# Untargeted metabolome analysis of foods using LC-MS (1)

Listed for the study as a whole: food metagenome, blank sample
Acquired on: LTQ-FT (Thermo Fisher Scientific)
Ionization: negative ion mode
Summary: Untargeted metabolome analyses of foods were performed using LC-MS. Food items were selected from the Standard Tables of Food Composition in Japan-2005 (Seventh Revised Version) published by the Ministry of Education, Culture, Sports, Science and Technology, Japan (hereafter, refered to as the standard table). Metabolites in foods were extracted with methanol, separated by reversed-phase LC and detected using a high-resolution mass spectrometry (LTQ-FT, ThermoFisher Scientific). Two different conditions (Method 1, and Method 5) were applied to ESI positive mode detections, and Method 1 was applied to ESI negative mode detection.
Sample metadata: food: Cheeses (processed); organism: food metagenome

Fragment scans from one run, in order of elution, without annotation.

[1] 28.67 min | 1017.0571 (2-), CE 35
peak_mz | INTENSITY
--- | ---
883.604 | 0.05
953.442 | 0.05
973.464 | 0.20
999.739 | 0.05
1954.310 | 0.09
1980.186 | 1.00

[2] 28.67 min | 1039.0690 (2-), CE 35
peak_mz | INTENSITY
--- | ---
476.349 | 0.31
713.693 | 0.21
719.188 | 0.12
782.797 | 0.16
805.102 | 0.16
866.571 | 0.13
905.589 | 0.10
908.352 | 0.26
928.630 | 0.33
935.485 | 0.20
941.482 | 0.25
973.941 | 0.14
975.101 | 0.08
977.377 | 0.14
991.656 | 0.26
994.261 | 0.28
995.601 | 0.77
1005.696 | 0.44
1009.478 | 0.11
1018.042 | 0.68
1021.070 | 1.00
1022.542 | 0.44
1849.936 | 0.20
1920.303 | 0.35
1941.603 | 0.53
1954.000 | 0.09
1985.831 | 0.11
1999.638 | 0.13

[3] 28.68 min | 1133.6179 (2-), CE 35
peak_mz | INTENSITY
--- | ---
432.008 | 0.12
725.748 | 0.21
819.984 | 0.10
887.512 | 0.10
920.691 | 0.20
945.559 | 0.20
949.474 | 0.09
959.386 | 0.07
987.396 | 0.24
994.574 | 1.00
1019.766 | 0.07
1032.021 | 0.16
1068.027 | 0.11
1089.668 | 0.34
1115.668 | 0.15
1798.204 | 0.06
1814.309 | 0.11
1876.758 | 0.10
1880.509 | 0.07
1907.466 | 0.06
1917.127 | 0.05
1937.712 | 0.09
1941.765 | 0.05
1962.661 | 0.08
1969.171 | 0.12
1971.596 | 0.10
1990.556 | 0.30
1999.507 | 0.34

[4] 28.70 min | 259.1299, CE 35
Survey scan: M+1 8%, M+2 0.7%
peak_mz | INTENSITY
--- | ---
128.002 | 0.07
130.077 | 0.04
241.130 | 1.00

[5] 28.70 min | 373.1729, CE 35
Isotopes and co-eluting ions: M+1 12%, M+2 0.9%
peak_mz | INTENSITY
--- | ---
144.946 | 0.10
210.090 | 0.12
224.086 | 0.28
227.172 | 0.05
241.124 | 0.08
242.139 | 0.22
337.086 | 0.04
338.312 | 0.04
355.209 | 1.00
356.229 | 0.60

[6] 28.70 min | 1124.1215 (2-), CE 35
peak_mz | INTENSITY
--- | ---
466.486 | 0.21
538.441 | 0.42
688.218 | 0.29
706.557 | 0.15
749.464 | 0.62
844.450 | 0.28
866.467 | 0.21
869.841 | 0.24
875.266 | 0.18
934.461 | 0.14
943.667 | 0.13
994.740 | 0.56
995.587 | 0.14
1009.531 | 0.17
1026.269 | 0.38
1027.487 | 0.15
1029.797 | 0.14
1044.744 | 0.26
1062.819 | 0.18
1075.672 | 1.00
1080.734 | 0.24
1089.107 | 0.15
1094.476 | 0.14
1106.810 | 0.33
1868.324 | 0.29
1935.874 | 0.12
1970.058 | 0.29
1989.791 | 0.86

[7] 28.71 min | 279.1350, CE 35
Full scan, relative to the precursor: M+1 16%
peak_mz | INTENSITY
--- | ---
114.983 | 0.42
118.946 | 0.24
128.967 | 0.06
162.941 | 0.32
172.152 | 0.05
173.036 | 0.52
180.079 | 0.80
235.220 | 1.00

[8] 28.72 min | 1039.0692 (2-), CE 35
peak_mz | INTENSITY
--- | ---
990.791 | 0.03
1021.315 | 0.03
1954.539 | 0.05
1969.571 | 1.00

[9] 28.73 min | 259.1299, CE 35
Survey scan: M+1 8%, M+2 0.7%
peak_mz | INTENSITY
--- | ---
128.019 | 0.06
130.076 | 0.04
241.095 | 1.00

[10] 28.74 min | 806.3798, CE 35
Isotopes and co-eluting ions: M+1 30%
peak_mz | INTENSITY
--- | ---
396.303 | 0.06
532.453 | 0.03
549.364 | 0.04
616.423 | 0.04
659.379 | 0.20
677.452 | 1.00

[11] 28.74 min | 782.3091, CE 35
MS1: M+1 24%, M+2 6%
peak_mz | INTENSITY
--- | ---
397.298 | 0.16
508.364 | 0.06
526.437 | 0.23
553.381 | 0.04
609.385 | 0.06
624.372 | 0.04
640.525 | 0.05
642.436 | 0.06
651.301 | 0.25
666.387 | 0.07
667.467 | 0.05
684.464 | 1.00
740.420 | 0.13
764.355 | 0.07
765.360 | 0.07

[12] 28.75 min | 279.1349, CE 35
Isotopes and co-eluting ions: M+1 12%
peak_mz | INTENSITY
--- | ---
115.001 | 0.44
119.034 | 0.23
129.051 | 0.05
162.951 | 0.28
173.109 | 0.51
180.127 | 0.72
235.198 | 1.00

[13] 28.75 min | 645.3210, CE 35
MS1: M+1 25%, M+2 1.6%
peak_mz | INTENSITY
--- | ---
571.380 | 0.03
601.391 | 1.00
627.343 | 0.04

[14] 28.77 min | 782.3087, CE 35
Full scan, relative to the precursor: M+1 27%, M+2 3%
peak_mz | INTENSITY
--- | ---
397.380 | 0.18
508.348 | 0.07
526.351 | 0.21
553.362 | 0.04
609.431 | 0.04
624.435 | 0.04
640.525 | 0.07
642.384 | 0.07
651.333 | 0.27
666.387 | 0.07
667.458 | 0.05
684.338 | 1.00
740.340 | 0.15
764.334 | 0.08
765.315 | 0.07

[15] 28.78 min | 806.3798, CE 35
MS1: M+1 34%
peak_mz | INTENSITY
--- | ---
396.401 | 0.06
549.437 | 0.04
659.399 | 0.19
677.449 | 1.00

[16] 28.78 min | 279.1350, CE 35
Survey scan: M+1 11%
peak_mz | INTENSITY
--- | ---
114.958 | 0.50
118.974 | 0.22
128.969 | 0.04
163.045 | 0.30
173.030 | 0.54
180.017 | 0.73
235.174 | 1.00

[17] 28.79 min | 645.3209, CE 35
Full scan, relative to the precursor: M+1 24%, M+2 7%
peak_mz | INTENSITY
--- | ---
571.455 | 0.03
601.391 | 1.00
615.448 | 0.03
627.355 | 0.04

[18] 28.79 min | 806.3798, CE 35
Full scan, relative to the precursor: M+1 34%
peak_mz | INTENSITY
--- | ---
396.292 | 0.07
532.420 | 0.03
549.402 | 0.04
616.424 | 0.04
659.425 | 0.22
660.425 | 0.07
677.454 | 1.00
678.411 | 0.34

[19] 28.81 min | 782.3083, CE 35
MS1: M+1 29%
peak_mz | INTENSITY
--- | ---
397.318 | 0.17
508.329 | 0.06
526.362 | 0.21
553.286 | 0.04
609.415 | 0.07
624.435 | 0.04
640.530 | 0.08
642.443 | 0.06
651.367 | 0.24
666.405 | 0.07
667.526 | 0.05
684.415 | 1.00
740.464 | 0.13
764.392 | 0.08
765.454 | 0.06

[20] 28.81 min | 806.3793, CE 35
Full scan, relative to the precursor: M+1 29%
peak_mz | INTENSITY
--- | ---
396.411 | 0.05
532.438 | 0.04
549.447 | 0.05
616.382 | 0.04
659.408 | 0.18
677.462 | 1.00
788.400 | 0.03

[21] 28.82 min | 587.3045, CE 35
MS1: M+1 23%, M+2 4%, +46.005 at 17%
peak_mz | INTENSITY
--- | ---
410.357 | 0.08
428.377 | 0.14
440.313 | 0.13
458.299 | 1.00
557.410 | 0.10
569.347 | 0.22

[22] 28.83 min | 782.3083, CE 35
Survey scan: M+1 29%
peak_mz | INTENSITY
--- | ---
397.321 | 0.19
398.410 | 0.07
508.345 | 0.05
509.360 | 0.04
526.369 | 0.22
527.416 | 0.12
553.381 | 0.04
609.293 | 0.06
624.372 | 0.03
640.554 | 0.05
641.528 | 0.05
642.429 | 0.04
643.471 | 0.03
651.307 | 0.31
652.358 | 0.13
666.429 | 0.06
667.429 | 0.08
668.453 | 0.04
684.419 | 1.00
685.432 | 0.66
740.319 | 0.14
741.411 | 0.07
764.323 | 0.09
765.331 | 0.13
766.421 | 0.04

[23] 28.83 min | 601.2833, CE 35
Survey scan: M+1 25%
peak_mz | INTENSITY
--- | ---
339.290 | 0.12
355.269 | 0.04
357.340 | 0.07
436.324 | 0.05
454.266 | 0.60
472.389 | 0.48
565.322 | 0.06
566.439 | 0.07
582.578 | 0.15
583.392 | 1.00
584.371 | 0.22

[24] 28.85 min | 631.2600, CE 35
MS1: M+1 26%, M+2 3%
peak_mz | INTENSITY
--- | ---
369.322 | 0.04
467.284 | 0.06
595.357 | 0.17
613.309 | 1.00

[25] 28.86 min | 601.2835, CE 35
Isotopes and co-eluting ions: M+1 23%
peak_mz | INTENSITY
--- | ---
339.283 | 0.09
355.238 | 0.05
357.319 | 0.06
436.305 | 0.06
454.305 | 0.46
472.308 | 0.40
565.289 | 0.04
566.344 | 0.05
583.322 | 1.00
584.316 | 0.22

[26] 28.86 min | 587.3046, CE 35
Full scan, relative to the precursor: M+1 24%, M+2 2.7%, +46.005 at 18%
peak_mz | INTENSITY
--- | ---
410.395 | 0.07
428.337 | 0.16
440.235 | 0.13
458.378 | 1.00
557.334 | 0.10
569.331 | 0.22

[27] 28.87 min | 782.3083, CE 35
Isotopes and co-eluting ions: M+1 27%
peak_mz | INTENSITY
--- | ---
397.293 | 0.17
398.320 | 0.05
508.348 | 0.07
509.463 | 0.03
526.363 | 0.23
527.462 | 0.09
553.349 | 0.03
609.312 | 0.06
610.386 | 0.03
624.392 | 0.04
640.469 | 0.05
641.482 | 0.03
642.401 | 0.07
643.521 | 0.03
651.288 | 0.28
652.390 | 0.10
666.389 | 0.05
667.411 | 0.07
684.392 | 1.00
685.415 | 0.45
740.323 | 0.13
741.501 | 0.05
764.345 | 0.07
765.305 | 0.12
766.337 | 0.04

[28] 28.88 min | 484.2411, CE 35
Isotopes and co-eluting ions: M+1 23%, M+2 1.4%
peak_mz | INTENSITY
--- | ---
227.233 | 0.05
238.042 | 0.03
293.242 | 0.06
294.321 | 0.06
309.290 | 0.04
337.283 | 0.17
355.249 | 1.00
440.293 | 0.04

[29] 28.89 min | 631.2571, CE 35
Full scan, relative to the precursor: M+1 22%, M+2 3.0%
peak_mz | INTENSITY
--- | ---
369.225 | 0.05
467.376 | 0.06
595.291 | 0.17
613.330 | 1.00

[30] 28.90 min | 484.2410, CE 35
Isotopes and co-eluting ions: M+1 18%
peak_mz | INTENSITY
--- | ---
227.221 | 0.06
238.181 | 0.04
293.234 | 0.05
294.241 | 0.06
309.303 | 0.04
337.251 | 0.15
355.254 | 1.00
